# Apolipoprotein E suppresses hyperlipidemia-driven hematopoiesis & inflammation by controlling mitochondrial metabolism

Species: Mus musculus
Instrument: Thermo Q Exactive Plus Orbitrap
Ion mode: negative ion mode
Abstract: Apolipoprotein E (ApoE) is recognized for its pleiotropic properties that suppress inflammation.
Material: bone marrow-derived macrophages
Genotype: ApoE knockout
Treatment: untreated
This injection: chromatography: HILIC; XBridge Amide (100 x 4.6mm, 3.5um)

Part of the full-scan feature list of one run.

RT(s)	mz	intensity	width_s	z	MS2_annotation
729	173.004	2.2e6	40	-
729	662.105	1.2e6	10	1
732	89.025	4.6e6	5	-
732	128.035	1.2e6	61	-	C5H6NO3-
737	142.020	3.5e6	56	-
739	60.017	3.9e6	9	-
746	250.982	1.2e6	33	-
748	96.960	2.3e6	5	-
750	61.018	2.3e6	7	-
750	96.969	1.4e6	10	-
751	208.935	4.5e6	7	-
751	210.931	1.7e6	12	-
751	613.143	1.2e6	12	1
753	133.014	1.2e7	14	-	Malic acid, C4H6O5 [M-H]-
753	194.906	2.9e6	10	-
753	149.009	1.4e6	9	-
755	96.960	4.7e7	9	-
755	174.938	9.9e6	7	-
755	194.928	8.5e6	5	-
755	134.895	4.8e6	10	-
755	178.963	2.1e6	10	1
755	98.956	2.1e6	9	-
755	136.892	1.4e6	10	-
755	216.910	1.2e6	9	-
758	89.025	4.7e6	9	-
758	191.020	1.7e6	10	-	Citric acid, C6H8O7 [M-H]-
758	205.035	1.2e6	7	-
760	175.025	1.3e8	7	1	Tricarballylic acid, C6H8O6 [M-H]-
760	157.014	1.2e7	7	1
760	60.017	4.3e6	35	1
760	131.035	1.4e6	9	1
762	189.041	3.7e7	9	1
762	210.029	1.2e7	10	1
762	155.002	1.1e7	68	-
762	232.010	1.9e6	10	-
762	78.959	1.9e6	7	-
763	96.970	2.5e6	28	-
763	128.035	1.4e6	130	-	C5H6NO3-
765	89.025	4.8e6	14	-
770	154.028	1.3e6	17	1
770	112.052	1.1e6	26	1
774	119.035	1.0e7	127	-
777	89.025	4.6e6	16	-
777	119.017	1.5e6	19	-
781	60.017	3.6e6	9	-
788	96.970	2.0e6	14	-
788	117.019	1.3e6	36	1	C4H5O4-
788	65.014	1.3e6	298	-
788	61.988	1.2e6	31	-
789	140.012	1.5e7	21	-
793	60.017	3.6e6	7	-
796	89.025	4.6e6	10	-
800	119.017	1.5e6	23	-
801	60.017	3.9e6	9	-
803	89.025	4.6e6	12	-
803	61.018	2.2e6	23	-
803	142.020	1.6e6	10	1
807	60.017	3.6e6	14	-
807	96.970	2.0e6	7	-
808	119.035	9.7e6	54	-
817	191.020	2.5e6	26	1	Citric acid, C6H8O7 [M-H]-
817	133.014	1.5e6	54	-	Malic acid, C4H6O5 [M-H]-
819	96.970	2.0e6	14	1
822	119.017	1.6e6	16	-
826	89.025	4.6e6	14	-
828	60.017	3.7e6	12	-
833	89.025	4.5e6	10	-
834	242.080	1.9e6	17	1	C7H17NO6P-
847	155.002	1.1e7	54	-
847	61.018	2.2e6	52	-
848	89.025	4.7e6	26	-
852	89.025	4.8e6	7	-
854	119.017	1.6e6	31	-
859	60.017	3.5e6	7	1
861	96.970	2.1e6	7	-
862	119.035	9.4e6	67	-
862	88.041	1.7e6	9	-
871	60.017	3.6e6	16	-
874	60.017	3.4e6	7	-
874	505.989	2.3e6	19	1
883	60.017	3.6e6	7	-
886	173.105	3.2e6	26	1
888	119.017	1.6e6	41	-
890	60.017	3.5e6	7	-
893	89.025	4.8e6	12	-
898	305.069	4.8e6	10	2
898	191.020	3.9e6	8	1	Citric acid, C6H8O7 [M-H]-
898	60.017	3.8e6	17	-
898	611.148	3.7e6	10	1
898	133.014	3.0e6	10	1	Malic acid, C4H6O5 [M-H]-
898	128.035	1.4e6	160	-	C5H6NO3-
902	145.098	5.5e6	26	1
903	89.025	4.4e6	10	-
907	60.017	3.7e6	9	-
909	61.018	2.2e6	34	-
914	96.970	2.0e6	36	-
914	119.017	1.7e6	24	-
921	155.002	1.1e7	67	-
936	61.018	2.2e6	39	-
940	119.035	9.4e6	102	-
